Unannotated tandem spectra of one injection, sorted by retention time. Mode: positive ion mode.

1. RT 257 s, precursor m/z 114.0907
Peak m/z  Abund
97.0610   1295
114.0904  9999

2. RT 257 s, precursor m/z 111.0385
Peak m/z  Abund
81.5252   5000
90.5246   8105
97.0317   5859
98.5106   9999
99.0098   5605
99.5307   5087
108.5355  4567

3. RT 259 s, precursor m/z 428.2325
Peak m/z  Abund
111.0791  8268
127.1112  8268
161.0964  8668
192.1658  9333
227.1041  7869
261.0963  8934
338.2085  8135
373.2052  8534
377.1713  9999
410.2908  8401

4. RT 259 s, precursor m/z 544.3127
Peak m/z  Abund
109.0664  4357
123.1155  4870
195.1064  9999
247.0726  4956
391.1863  4614
414.0442  4528
498.4984  4443
507.5181  4443
517.0161  5556
523.3546  4528

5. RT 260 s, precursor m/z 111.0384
Peak m/z  Abund
79.0193   9569
87.0047   6430
87.9847   7572
88.0213   9140
97.0277   9999
99.0111   7572
100.0312  9428
100.0511  3999
102.0314  9428

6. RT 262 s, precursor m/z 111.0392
Peak m/z  Abund
74.9761   4594
87.0029   5585
88.0220   9999
99.0178   5043
108.0185  7026

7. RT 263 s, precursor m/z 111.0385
Peak m/z  Abund
88.0295   4394
97.0279   4697
99.0160   5454
100.0332  9999
102.0294  757
111.0393  3484

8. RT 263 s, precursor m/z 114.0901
Peak m/z  Abund
92.5418   1693
103.5046  1302
114.0925  9999

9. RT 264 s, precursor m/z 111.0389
Peak m/z  Abund
90.5296   5292
97.0280   5292
98.0145   3676
98.5107   9999
99.5312   4926
100.5110  4560
108.5378  4926

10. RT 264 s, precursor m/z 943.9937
Peak m/z  Abund
127.0755  6064
223.1462  5410
377.2914  5165
387.1357  4099
406.8316  4426
422.2643  4343
437.0694  4426
455.2418  4099
832.5259  4179
943.9913  9999

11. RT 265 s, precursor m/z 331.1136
Peak m/z  Abund
99.0416   2458
138.0645  2842
149.0590  9999
177.1281  4206
189.1166  3552
206.1292  2732
313.2352  3115
314.1541  2951
322.9604  3552
329.2570  2458

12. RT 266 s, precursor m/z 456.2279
Peak m/z  Abund
102.8504  2464
182.0566  3140
229.0738  4927
239.1240  9999
241.1560  3042
323.0818  2464
353.1587  2753
358.1411  3091
403.3107  2608
456.2242  3863

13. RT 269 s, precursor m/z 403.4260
Peak m/z  Abund
179.0753  1293
202.2153  9999
203.2536  1377
215.1331  1250
236.0981  1440
247.1539  1250
333.0553  1420
335.2284  1313
401.2292  1186
403.4250  3156

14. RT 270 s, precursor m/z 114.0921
Peak m/z  Abund
111.7359  1348
114.0912  9999

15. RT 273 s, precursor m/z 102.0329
Peak m/z  Abund
84.9568   9999
88.0239   8388
97.0240   6933

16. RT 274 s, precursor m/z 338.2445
Peak m/z  Abund
101.0638  2401
110.0694  3110
156.0722  2126
157.0771  2480
159.0817  2441
230.1400  2243
249.1424  2678
320.9305  2323
322.2353  2243
338.2443  9999

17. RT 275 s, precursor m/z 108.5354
Peak m/z  Abund
87.0010   9999
96.0064   7343
98.0095   7470
105.0188  3164

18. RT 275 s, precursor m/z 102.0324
Peak m/z  Abund
82.5390   4428
88.0212   7787
90.8192   1285
97.0279   9999
100.0312  5000

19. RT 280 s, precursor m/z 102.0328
Peak m/z  Abund
88.0215   9999
90.4066   1833
90.5246   6723
95.0292   3222

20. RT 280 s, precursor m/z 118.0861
Peak m/z  Abund
100.0232  1390
118.0872  9999

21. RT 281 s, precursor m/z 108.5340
Peak m/z  Abund
89.5054   3230
89.9479   2461
97.5122   2820
98.5108   9999
100.9859  1692

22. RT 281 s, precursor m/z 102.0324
Peak m/z  Abund
79.0158   3723
85.0613   1888
88.0257   9999
97.0260   6664

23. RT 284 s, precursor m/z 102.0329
Peak m/z  Abund
76.0523   923
78.9169   8613
88.0239   8613
91.0277   2921
97.0319   9999

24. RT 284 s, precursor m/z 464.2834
Peak m/z  Abund
149.0234  5161
149.0591  9999
163.0554  4509
193.0892  4182
237.0898  4641
245.1398  4379
260.1594  3986
341.1105  3725
429.2519  5751
448.2657  3791

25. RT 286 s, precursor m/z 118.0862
Peak m/z  Abund
111.0876  764
118.0858  9999

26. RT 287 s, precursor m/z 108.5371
Peak m/z  Abund
87.0048   4719
90.1669   5522
97.5123   3440
98.5116   9999

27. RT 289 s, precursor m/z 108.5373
Peak m/z  Abund
87.0012   4148
89.5037   4287
90.9463   2175
98.5112   9999

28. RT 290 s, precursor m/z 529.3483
Peak m/z  Abund
89.0603   2893
109.0998  3137
202.1359  2695
305.1884  2695
379.2480  3088
414.1946  2597
459.2635  2942
467.2776  3137
527.3259  2793
529.3511  9999

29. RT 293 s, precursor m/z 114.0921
Peak m/z  Abund
113.9618  1564
114.0636  1058
114.0927  9999

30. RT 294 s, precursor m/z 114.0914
Peak m/z  Abund
87.7965   275
114.0898  9999

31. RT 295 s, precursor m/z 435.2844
Peak m/z  Abund
109.1039  1743
111.1148  1343
125.0955  1285
139.0493  1543
186.1024  1743
203.1291  1857
335.1837  1457
341.1620  2171
408.1560  1571
435.2826  9999

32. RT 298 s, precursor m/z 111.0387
Peak m/z  Abund
79.0140   4118
87.0011   5366
88.0231   9999
90.9443   3823
97.0295   4853
99.0099   3381
100.0333  4707
111.0394  4853

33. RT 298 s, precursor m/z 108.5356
Peak m/z  Abund
97.5181   3396
98.5125   9999

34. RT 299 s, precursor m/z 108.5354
Peak m/z  Abund
89.6673   1496
97.5182   4802
98.5148   9999

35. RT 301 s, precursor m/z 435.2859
Peak m/z  Abund
139.0560  4506
140.0643  2394
141.1294  2676
214.0297  2583
225.1166  3239
293.1748  2817
359.2370  2065
397.2259  2394
433.2255  1971
435.2870  9999

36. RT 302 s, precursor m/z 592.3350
Peak m/z  Abund
97.1010   6220
147.1197  5375
227.1303  5375
245.1383  6806
370.2046  5292
387.1986  7309
397.2256  5209
398.2366  5795
557.2904  9999
558.3108  5712

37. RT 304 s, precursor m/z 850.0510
Peak m/z  Abund
140.0712  9999
172.8025  4411
299.9218  4707
319.1844  3969
319.9296  8310
674.3376  4043
807.9968  9413
808.0833  4484
808.9933  4265
850.0450  7499

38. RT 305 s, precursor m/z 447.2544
Peak m/z  Abund
133.0665  6293
189.1084  2585
206.0949  2370
225.1433  2629
233.1203  2370
297.1336  9999
309.2126  2198
343.3060  2328
392.2806  2284
433.2708  2284

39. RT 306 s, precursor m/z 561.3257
Peak m/z  Abund
157.0858  4555
189.1130  9330
229.1581  4167
373.2159  9999
374.2142  5497
387.2395  7221
415.2346  5278
525.3092  5224
543.3102  5888
561.3339  4167

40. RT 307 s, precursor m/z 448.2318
Peak m/z  Abund
133.0664  7177
140.0713  2776
151.0715  2440
181.1297  2583
207.1351  2678
217.1528  3254
297.1330  9999
365.2641  3061
373.2287  2966
377.2297  3015

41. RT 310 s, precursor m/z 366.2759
Peak m/z  Abund
110.0742  4533
156.0755  9999
157.0699  3479
165.0927  3415
209.1313  3603
242.9438  3603
251.1298  3479
283.1525  4223
329.2212  4348
366.2751  6957

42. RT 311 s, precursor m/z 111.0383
Peak m/z  Abund
88.0192   8554
91.0221   4577
96.0100   7470
97.0437   7592
98.9605   2169
99.0266   3855
100.0134  9999

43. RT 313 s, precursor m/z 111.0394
Peak m/z  Abund
88.0229   6640
97.0287   9999
102.0296  5600

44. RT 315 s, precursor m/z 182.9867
Peak m/z  Abund
95.0468   5278
125.0578  4353
125.9709  3239
131.9714  4721
141.0259  4353
148.0811  6113
149.0115  4167
156.1370  9999
159.9713  8612
162.0063  4814

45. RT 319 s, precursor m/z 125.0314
Peak m/z  Abund
110.5351  5507
125.0288  9999

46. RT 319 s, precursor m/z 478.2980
Peak m/z  Abund
122.0701  4126
153.0916  4311
165.0926  3501
227.1264  9189
245.1381  4563
273.1687  9999
391.2497  3999
424.2397  5873
443.2660  5185
448.9565  3999

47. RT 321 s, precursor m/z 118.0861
Peak m/z  Abund
104.5611  1606
118.0879  9999

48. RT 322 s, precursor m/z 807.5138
Peak m/z  Abund
126.0517  331
127.0532  301
268.2634  704
290.2453  1233
335.3052  1572
336.3081  644
393.3085  9999
393.3655  378
394.3103  2834
395.3137  405

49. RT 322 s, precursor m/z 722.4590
Peak m/z  Abund
192.1524  1014
290.2460  1471
371.1273  970
371.3298  1308
393.3040  1838
437.1928  9999
438.1992  1882
439.2053  985
453.2635  1059
481.2260  1088

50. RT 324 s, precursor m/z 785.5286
Peak m/z  Abund
185.0490  2558
255.0514  2401
268.2637  9999
269.2615  2912
371.2000  2795
371.3317  8422
393.2933  4016
393.3209  2519
394.2993  3740
437.2026  3623

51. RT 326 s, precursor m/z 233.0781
Peak m/z  Abund
130.9981  1096
155.0931  4384
214.9441  3425
233.0781  9999

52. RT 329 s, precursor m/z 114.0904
Peak m/z  Abund
111.9968  1739
114.0930  9999

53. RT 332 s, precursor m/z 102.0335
Peak m/z  Abund
80.0210   4567
87.9792   5864
88.0214   9999

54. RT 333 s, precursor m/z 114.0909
Peak m/z  Abund
114.0553  3476
114.0899  9999

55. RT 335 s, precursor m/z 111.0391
Peak m/z  Abund
87.0070   7021
92.0244   2978
97.0280   8295
99.0127   9999
99.0614   1383
111.0395  7870

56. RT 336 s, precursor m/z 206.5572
Peak m/z  Abund
85.8922   2107
105.0335  9999
106.0361  803
118.9344  2007
160.9899  2040
179.0049  2610
195.0529  6220
197.0126  5654
198.0194  1237
204.0520  2976

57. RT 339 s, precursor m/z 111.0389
Peak m/z  Abund
96.0067   4838
98.5090   9999
99.4755   4675
99.5367   6855
99.6342   2741
105.0150  6855
105.5188  3386
108.5172  1451
109.4719  1936

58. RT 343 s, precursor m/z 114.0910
Peak m/z  Abund
87.1032   3933
88.6275   2191
89.7069   3652
101.5542  1293
114.0930  9999

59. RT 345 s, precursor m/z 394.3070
Peak m/z  Abund
126.0580  2697
135.0863  3877
151.0276  3034
156.0767  9999
183.1771  3203
201.0127  3203
297.2348  2754
337.0915  3427
388.6827  2866
392.1472  3034

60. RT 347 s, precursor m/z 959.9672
Peak m/z  Abund
211.9555  4882
275.1550  6533
285.1904  5903
367.2164  5434
436.2601  4172
449.1931  4172
459.0893  4409
705.2780  4409
751.0302  4331
959.9712  9999

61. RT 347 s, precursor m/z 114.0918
Peak m/z  Abund
99.0220   3713
114.0916  9999

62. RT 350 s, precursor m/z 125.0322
Peak m/z  Abund
89.9613   4296
91.0545   4921
125.0305  9999

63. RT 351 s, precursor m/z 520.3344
Peak m/z  Abund
104.1083  4406
161.0893  2722
184.0735  8813
191.1453  3117
201.1453  2871
305.1888  3762
315.2196  2871
487.3511  2722
501.3222  2871
520.3383  9999

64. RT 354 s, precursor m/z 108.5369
Peak m/z  Abund
97.5188   6664
98.5098   9999

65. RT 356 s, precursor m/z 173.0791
Peak m/z  Abund
90.9028   2024
155.0709  1964
161.0818  4465
173.0804  9999

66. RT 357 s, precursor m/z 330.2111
Peak m/z  Abund
119.0494  6000
137.0994  8134
149.0588  9999
155.1030  6533
163.0887  7065
217.1502  7597
253.2168  6933
278.1740  8266
279.2320  6664
313.2322  6000

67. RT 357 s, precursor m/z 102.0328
Peak m/z  Abund
79.0163   9564
88.0214   9999
97.0262   4421
100.0354  6157

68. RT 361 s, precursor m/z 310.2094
Peak m/z  Abund
85.0982   3828
125.1647  2856
131.0301  2971
177.1286  2629
189.1143  3999
222.8766  2741
246.1837  2571
275.2146  3542
291.1957  9999
298.1523  2856

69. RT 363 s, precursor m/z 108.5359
Peak m/z  Abund
87.0013   9999
89.5056   4121
97.5120   4960
98.0157   4733
98.5106   8090

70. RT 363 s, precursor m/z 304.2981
Peak m/z  Abund
109.1021  9999
111.1174  8436
113.0556  7031
149.1282  7341
203.1790  9532
212.2393  8436
218.0682  7498
221.1940  8436
257.1165  7813
257.2153  7813

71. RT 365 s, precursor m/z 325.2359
Peak m/z  Abund
140.1422  9164
150.1349  8162
214.0532  8663
238.8682  6666
269.6985  8496
293.1786  8830
296.2946  6666
302.9322  5000
307.2204  9999
309.2237  8830

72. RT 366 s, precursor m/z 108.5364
Peak m/z  Abund
90.9464   2406
96.0087   3835
98.5116   9999
99.5092   4963

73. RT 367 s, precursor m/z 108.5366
Peak m/z  Abund
97.5164   6118
98.0098   1268
98.5126   9999
99.5906   1567

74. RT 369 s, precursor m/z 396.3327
Peak m/z  Abund
125.0914  3630
296.2916  4589
297.2396  9999
309.8534  4931
377.1971  7602
379.2643  3698
379.3054  5546
382.3094  4384
388.9341  4658
394.3183  4931

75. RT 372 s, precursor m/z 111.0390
Peak m/z  Abund
87.0031   9999
88.0210   5273
97.0290   7690
98.8519   6044
105.0212  1099
109.0356  8241

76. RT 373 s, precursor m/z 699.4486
Peak m/z  Abund
168.1078  3088
181.9443  2433
221.9545  2162
254.1953  2124
291.2009  2201
315.2021  2588
316.1522  2240
348.1934  2394
511.3712  2817
699.4454  9999

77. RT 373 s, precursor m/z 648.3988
Peak m/z  Abund
163.0862  3757
171.1032  4428
255.1597  4362
337.0827  4965
337.1044  5034
389.1691  3960
397.2202  9999
397.2581  5234
443.2666  3891
605.7095  4228

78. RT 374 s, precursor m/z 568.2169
Peak m/z  Abund
135.1096  2085
149.0603  9999
192.8119  2085
193.0857  4204
194.0907  2297
341.1055  9540
342.1292  2651
487.3654  2402
549.3810  3569
558.8383  2085

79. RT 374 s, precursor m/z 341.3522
Peak m/z  Abund
142.9377  3924
149.0797  4231
159.1198  5540
163.0751  6769
233.1877  4231
256.9986  4848
296.2977  9999
296.3700  4308
297.2934  4539
323.2970  4462

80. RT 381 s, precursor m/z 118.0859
Peak m/z  Abund
118.0855  9999

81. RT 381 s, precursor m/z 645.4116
Peak m/z  Abund
121.0619  5737
155.1375  5566
177.1123  5478
195.1011  5737
317.1767  9999
319.1847  5478
350.2212  7651
367.1823  7480
381.1211  6171
491.2334  7128

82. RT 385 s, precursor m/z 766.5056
Peak m/z  Abund
133.0838  5610
140.0747  3415
159.1123  2927
177.1109  5512
200.1120  3025
291.2265  3366
317.8299  3025
585.3159  3366
748.4776  4243
766.5007  9999

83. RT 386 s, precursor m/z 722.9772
Peak m/z  Abund
121.0729  2744
184.0714  2510
279.1760  2666
485.2861  2824
487.1710  2783
541.3859  2981
634.3683  2510
713.9567  4980
721.3798  9999
722.9773  8705

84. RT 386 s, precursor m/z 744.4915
Peak m/z  Abund
102.0738  5998
177.1125  8245
178.1113  6413
189.1359  5747
218.1208  5583
221.1761  6080
247.2020  5665
291.2391  9999
397.2142  5332
744.4968  9909

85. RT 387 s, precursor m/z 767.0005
Peak m/z  Abund
121.0641  3298
291.2583  3618
317.2487  3191
354.2995  4096
529.1794  3032
555.2389  4043
759.5088  3137
763.5410  3723
765.3982  9999
767.0092  4841

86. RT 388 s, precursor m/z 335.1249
Peak m/z  Abund
148.0933  2863
149.0650  1859
187.1481  3066
213.2424  2412
263.1085  2612
267.8310  2663
319.2829  2362
333.3027  3418
333.3369  4521
335.1211  9999

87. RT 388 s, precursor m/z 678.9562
Peak m/z  Abund
134.0901  5143
144.0783  7860
146.0921  5287
147.1175  5431
177.1099  6216
247.2036  5501
669.9412  9003
672.3993  6574
677.3538  9144
678.9521  9999

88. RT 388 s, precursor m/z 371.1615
Peak m/z  Abund
223.1376  3840
246.2209  3115
307.2725  2971
310.2136  3623
310.3011  4565
311.3175  4130
355.2882  2971
369.2606  3332
369.3450  3044
371.1637  9999

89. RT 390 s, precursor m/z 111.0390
Peak m/z  Abund
90.5255   5556
98.5081   9999
99.5092   4963
99.5290   4814
108.5379  3554
109.5156  4148

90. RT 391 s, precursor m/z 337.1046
Peak m/z  Abund
179.1102  4353
221.0697  4907
291.1295  4167
292.2023  6293
315.8728  4074
319.1849  4907
319.2874  8793
335.1853  3796
335.2253  4353
337.1032  9999

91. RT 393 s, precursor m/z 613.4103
Peak m/z  Abund
209.1314  4919
282.1935  4838
325.2405  4919
396.7904  4838
406.7560  4838
421.2850  5322
443.2551  5082
531.4090  7016
595.3975  9999
596.3962  6450

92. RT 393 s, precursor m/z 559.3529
Peak m/z  Abund
125.0957  9999
171.1006  8661
201.1706  6518
205.2314  5893
228.1544  6069
254.1476  6161
357.2281  5444
445.2119  5712
509.2674  5624
539.4417  5981

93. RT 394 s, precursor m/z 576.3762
Peak m/z  Abund
127.1115  2722
135.0887  3069
181.1166  2624
227.1263  9999
227.1766  3069
301.2010  3169
323.9297  3318
371.2475  6137
398.2332  2920
540.3181  3217

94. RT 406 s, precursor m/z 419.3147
Peak m/z  Abund
89.0598   7074
133.0856  9999
165.1131  5986
221.1376  6664
318.1928  7211
329.1879  8300
410.8079  7821
411.2945  4829
413.2838  6733
417.3971  6191

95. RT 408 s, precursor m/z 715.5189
Peak m/z  Abund
89.0614   6259
112.0073  5986
133.0858  7485
177.1142  6528
213.2290  5170
264.8428  5375
309.1932  4489
311.2955  9999
512.5743  4760
715.5107  9115

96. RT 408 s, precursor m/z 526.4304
Peak m/z  Abund
95.0836   3647
133.0830  5351
211.1370  3823
227.1345  4057
398.8918  4177
447.9339  4882
495.1938  3706
509.4079  9999
510.4071  5117
526.4242  8178

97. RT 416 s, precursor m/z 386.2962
Peak m/z  Abund
107.0745  2746
135.1187  3315
203.1066  2797
227.0596  3005
322.3465  2642
324.3878  3315
360.2439  2849
384.2509  3524
384.4419  2591
386.2962  9999

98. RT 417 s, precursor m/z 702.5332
Peak m/z  Abund
89.0586   3044
115.0745  2912
133.0845  3608
183.2119  2956
184.0713  2912
265.1631  4433
331.7074  3347
685.5103  3435
687.5090  3261
702.5322  9999

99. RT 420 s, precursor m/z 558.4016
Peak m/z  Abund
88.0650   3950
124.0793  5429
133.0867  7841
210.1128  4506
254.1379  4753
325.6958  3889
549.8847  9999
550.3824  7592
552.8681  4443
558.4017  6113

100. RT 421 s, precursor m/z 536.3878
Peak m/z  Abund
133.0854  7792
134.0946  4826
199.1202  4689
202.0313  4758
210.1214  9999
221.1338  4689
295.6922  5102
436.7689  4826
437.7765  5722
533.3790  6205

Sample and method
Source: Homo sapiens
Instrument: maXis
Study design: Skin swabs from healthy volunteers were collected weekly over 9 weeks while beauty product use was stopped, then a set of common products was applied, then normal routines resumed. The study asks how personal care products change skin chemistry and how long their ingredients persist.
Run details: material: skin swab, Foot; method: C18 positive ESI, maXis Q-TOF; treatment: personal products before study; clinical group: healthy; time: week 0.5
Project: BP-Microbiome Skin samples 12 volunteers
